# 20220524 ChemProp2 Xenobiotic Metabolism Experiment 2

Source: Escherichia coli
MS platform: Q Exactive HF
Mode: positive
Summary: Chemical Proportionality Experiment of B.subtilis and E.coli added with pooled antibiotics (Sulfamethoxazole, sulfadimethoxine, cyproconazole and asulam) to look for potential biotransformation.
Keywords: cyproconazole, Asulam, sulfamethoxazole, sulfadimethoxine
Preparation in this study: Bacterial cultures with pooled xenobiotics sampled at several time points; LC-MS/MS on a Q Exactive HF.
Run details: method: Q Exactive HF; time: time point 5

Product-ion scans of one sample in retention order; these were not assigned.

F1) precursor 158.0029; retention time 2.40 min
72.0814 38
78.9975 107
97.0080 376
106.9923 225
113.0598 30
125.0027 999
148.0181 33

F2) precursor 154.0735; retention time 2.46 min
57.0215 32
70.0657 928
91.0547 30
98.0477 53
98.0972 22
112.0269 86
126.0427 23
126.0790 75
129.0604 22
130.0681 24
131.9742 27
137.0709 43
152.0632 46
154.0736 999

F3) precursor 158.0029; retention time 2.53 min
72.0815 44
78.9975 79
97.0080 369
102.0913 10
106.9922 222
113.0599 48
125.0026 999
130.0650 29
148.0180 34

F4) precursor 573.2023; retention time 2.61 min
84.9602 25
283.0750 87
289.7278 15
301.0455 29
301.0856 999
301.1261 24
303.3227 28
305.9703 15
319.0528 24
319.0959 585
324.1020 28
329.0803 331
347.0926 88
430.6703 16

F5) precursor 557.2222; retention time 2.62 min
150.8234 50
285.1085 70
303.1193 548
313.1028 999
321.1300 228
331.1123 435
408.2179 50

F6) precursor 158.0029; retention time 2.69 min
72.0814 52
78.9975 98
95.0492 10
97.0080 346
106.9922 220
112.0759 13
113.0600 34
125.0026 999
130.0652 47
148.0178 31

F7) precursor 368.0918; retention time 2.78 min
133.8976 53
168.0462 69
221.9447 146
221.9699 113
271.9621 54
322.0849 80
340.0965 999
358.1069 407

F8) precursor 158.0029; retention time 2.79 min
72.0814 40
78.9976 98
97.0080 337
102.0913 11
106.9923 200
112.0757 10
113.0602 39
125.0027 999
130.0082 12
148.0189 33

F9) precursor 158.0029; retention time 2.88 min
63.0029 11
72.0814 43
78.9976 93
97.0080 347
106.9922 234
113.0598 42
120.0237 10
125.0026 999
130.0644 10
148.0187 31

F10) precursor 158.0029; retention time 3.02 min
72.0815 39
78.9976 98
95.0497 12
97.0080 323
106.9923 216
113.0598 40
116.0706 10
125.0026 999
148.0180 31

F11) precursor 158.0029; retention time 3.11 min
72.0814 41
78.9975 90
97.0079 370
106.9922 205
113.0598 35
116.0709 14
125.0026 999
127.0071 13
130.0073 11
148.0189 37

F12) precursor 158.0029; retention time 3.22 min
72.0815 48
78.9976 95
97.0080 364
106.9923 220
113.0600 35
120.0242 10
125.0026 999
130.0085 12
148.0183 41

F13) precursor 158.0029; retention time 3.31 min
72.0813 43
78.9975 86
97.0080 351
106.9922 225
113.0601 28
125.0026 999
148.0184 38

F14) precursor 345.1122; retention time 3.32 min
84.9600 67
224.8186 123
299.1052 88
317.1167 999
335.1271 556
339.9146 69

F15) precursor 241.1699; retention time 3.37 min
51.0459 50
93.0575 46
105.0702 999
139.1239 60
152.0585 76
187.0135 49
224.8047 118

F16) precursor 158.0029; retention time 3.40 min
72.0814 38
78.9975 82
97.0080 378
106.9923 249
113.0600 43
120.0236 14
125.0027 999
148.0182 34

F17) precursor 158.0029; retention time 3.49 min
72.0814 42
78.9975 88
97.0080 367
106.9922 238
113.0601 35
120.0234 11
125.0026 999
130.0086 15
148.0187 35

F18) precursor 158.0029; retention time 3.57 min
72.0813 40
78.9976 94
97.0080 384
106.9922 223
113.0597 36
120.0236 13
125.0026 999
130.0082 10
148.0185 40

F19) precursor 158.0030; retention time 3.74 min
63.0027 11
72.0813 47
78.9976 102
97.0080 336
106.9923 220
113.0599 51
120.0241 17
125.0026 999
148.0181 33

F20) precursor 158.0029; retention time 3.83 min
72.0815 45
78.9976 86
97.0079 361
102.0918 12
106.9922 214
113.0596 37
120.0237 16
125.0026 999
130.0081 13
130.0650 38
148.0185 42

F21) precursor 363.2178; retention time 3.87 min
57.0705 66
60.9148 58
61.9207 65
74.0970 999
160.0783 65
173.0709 557
189.8495 59
192.0381 57
303.3281 92
330.7482 56

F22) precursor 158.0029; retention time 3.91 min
72.0814 53
78.9975 100
97.0080 357
106.9922 216
113.0600 48
120.0238 15
125.0026 999
148.0184 42

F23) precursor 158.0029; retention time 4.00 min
57.0707 16
72.0814 45
78.9976 97
97.0080 353
106.9922 235
113.0600 48
116.0705 12
120.0240 25
125.0026 999
130.0079 13
148.0183 47

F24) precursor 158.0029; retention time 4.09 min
72.0813 46
78.9975 95
95.0493 12
97.0080 378
106.9922 212
113.0601 40
125.0026 999
130.0077 10
148.0188 43

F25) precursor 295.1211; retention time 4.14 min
69.0703 36
70.0405 834
70.0738 17
71.0376 62
71.0439 134
125.0152 11
126.0188 14
127.0123 999
128.0157 759
140.9913 57
141.9950 37
224.7879 13
295.1211 208

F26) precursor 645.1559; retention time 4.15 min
149.9728 334
219.9892 199
220.0154 180
270.2253 69
303.3014 76
372.0528 833
423.0730 241
645.1551 999

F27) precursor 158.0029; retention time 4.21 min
72.0814 52
78.9975 95
97.0080 363
102.0918 11
106.9921 217
113.0601 43
120.0238 11
125.0026 999
143.0134 12
148.0181 48

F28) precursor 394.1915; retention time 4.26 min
74.0969 35
88.9884 36
201.0155 40
218.0958 54
219.2102 109
219.2369 184
245.0786 60
245.1073 999
273.1043 182
278.7802 37
303.3275 71

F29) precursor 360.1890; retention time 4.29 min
82.9454 60
130.9532 73
224.8054 126
243.0916 92
360.1899 999

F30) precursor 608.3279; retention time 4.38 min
57.0706 103
69.0339 22
74.0970 999
198.8135 19
217.8817 201
270.1435 22
303.3324 32
460.0129 16

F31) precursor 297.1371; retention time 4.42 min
50.9672 58
55.0099 71
70.0406 999
71.0376 70
71.0436 171
89.0506 70
112.1233 67
127.0124 788
128.0157 560
224.7916 191
224.8130 65
268.1993 82
275.1877 70
297.1361 170

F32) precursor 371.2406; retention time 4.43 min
91.0578 103
224.7977 143
240.2967 55
329.1929 122
371.2401 999

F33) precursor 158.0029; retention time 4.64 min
57.0704 13
72.0813 69
74.0605 13
78.9976 79
97.0080 349
102.0916 49
106.9922 249
112.0762 10
113.0598 46
120.0240 18
125.0026 999
148.0181 43

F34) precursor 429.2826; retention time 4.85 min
224.8006 106
245.1775 46
387.2353 142
429.2826 999

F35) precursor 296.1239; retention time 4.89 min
70.0406 999
71.0376 133
71.0439 275
72.0409 19
127.0124 132
128.0158 143
129.0192 44
296.1239 113

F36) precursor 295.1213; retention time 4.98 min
70.0405 999
71.0376 67
71.0439 155
127.0123 161
128.0158 120
130.9853 10
202.7780 11
224.8062 22
263.9469 10
295.1207 100

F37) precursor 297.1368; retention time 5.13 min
70.0406 999
71.0376 75
71.0439 153
127.0124 100
128.0158 78
297.1369 65

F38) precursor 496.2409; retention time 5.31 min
57.0342 125
110.1467 50
117.0546 279
124.9376 999
142.9480 199
167.9799 822
176.9925 58
185.9903 427
198.9725 56
303.3286 51
354.8288 48
435.1871 404
453.1987 140
496.2403 864

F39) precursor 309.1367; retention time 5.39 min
55.0550 21
70.0405 999
71.0375 73
71.0438 136
123.0240 201
127.0125 161
128.0155 122
140.9925 26
217.8322 229
220.2578 20
233.1231 20
303.3510 24
309.1359 195

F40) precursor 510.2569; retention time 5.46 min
62.9822 30
124.9376 999
142.9479 216
167.9796 978
176.9923 36
185.9901 490
198.9742 54
217.9883 16
266.8262 16
303.3156 39
313.2124 26
449.2032 379
467.2139 182
510.2562 943

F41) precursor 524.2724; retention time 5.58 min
62.9821 39
68.9307 29
124.9376 753
142.9474 199
167.9795 871
185.9901 436
198.9744 40
372.1834 37
372.2348 28
463.2184 325
481.2288 187
508.1224 28
524.2719 999

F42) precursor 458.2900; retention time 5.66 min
57.0707 83
74.0970 999
133.0650 107
142.1690 29
219.7583 155
303.3345 34
344.9574 38

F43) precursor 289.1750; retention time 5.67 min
62.9824 999
104.9927 100
106.0866 12
124.0871 24
166.0975 30
171.0142 11
289.1748 737

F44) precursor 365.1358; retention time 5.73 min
74.0970 146
206.7848 41
220.7549 156
220.7813 97
243.0975 63
303.9962 52
365.1357 999

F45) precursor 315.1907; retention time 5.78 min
50.9385 39
62.9823 999
82.9080 38
84.0295 37
104.9925 84
173.9253 37
187.1119 50
219.9451 240
303.3150 44
315.1907 759

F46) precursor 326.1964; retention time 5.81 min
74.0972 15
108.9422 15
124.0329 13
153.0035 97
155.0191 183
171.0138 999
178.0345 15
194.0301 26
218.1085 14
219.0878 25
221.1021 128
237.0972 386
285.1712 18
303.1794 214

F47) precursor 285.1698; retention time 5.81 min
137.0083 13
153.0032 92
155.0190 198
156.9990 10
171.0138 999
178.0347 11
194.0299 30
219.0875 15
221.1020 54
237.0970 154

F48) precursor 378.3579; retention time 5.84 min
57.0705 72
74.0970 999
99.9242 41
135.0612 51
303.3380 75

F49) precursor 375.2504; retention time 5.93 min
172.1238 58
218.8670 377
218.8932 95
225.0557 60
303.3200 100
351.6791 61
375.2492 999

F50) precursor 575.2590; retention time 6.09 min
98.1313 256
298.1879 221
303.3219 807
346.2251 258
507.2700 999
530.6851 221
572.0551 222

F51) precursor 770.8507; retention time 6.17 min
90.9771 592
158.9641 607
226.9511 999
303.3115 67
303.3451 73
326.0769 43
362.9260 90
557.9482 48

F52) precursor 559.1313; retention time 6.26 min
82.9453 197
90.9773 306
158.9644 104
206.8005 49
218.9197 150
226.9520 110
303.3434 81
513.3011 58
517.7998 58
559.1307 999

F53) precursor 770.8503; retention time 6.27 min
69.0732 47
90.9771 600
158.9642 634
183.0687 47
195.1908 61
226.9513 999
294.9363 61
303.3435 61
362.9264 121
585.4670 64

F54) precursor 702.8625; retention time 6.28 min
73.0379 46
82.0383 45
89.0600 77
90.9770 640
101.0611 48
111.8717 57
112.1365 57
117.8538 55
158.9640 658
226.9511 999
303.3151 96
431.8465 52

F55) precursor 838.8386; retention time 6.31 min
90.9770 468
146.8301 38
158.9638 538
224.8632 114
226.9511 999
362.9260 194
707.0163 40
788.2571 46

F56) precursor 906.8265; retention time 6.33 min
90.9771 476
158.9639 530
217.8425 649
226.9512 999
294.9384 51
303.3246 89
362.9257 201
430.9124 83
548.6880 55

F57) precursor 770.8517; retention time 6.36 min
90.9771 599
97.1216 48
158.9639 471
200.2404 69
225.0843 54
226.9512 999
294.9381 62
306.8584 54
362.9215 76
501.2722 69

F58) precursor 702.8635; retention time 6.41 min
90.9770 720
95.0658 23
125.0483 23
158.9639 607
220.0975 65
220.1237 102
226.9513 999
303.3427 32
362.9256 55
555.3585 23

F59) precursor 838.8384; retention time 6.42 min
90.9770 453
158.9640 529
217.7479 359
226.9512 999
294.9369 49
303.3331 93
362.9259 161
366.3172 41
501.7994 34
763.9347 53

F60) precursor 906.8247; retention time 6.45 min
90.9771 389
126.1549 58
158.9640 468
195.1000 44
224.8549 51
224.8752 72
226.9514 999
294.9384 53
302.0131 44
323.8885 48
362.9269 193
430.9144 77
433.7494 44
510.0221 45
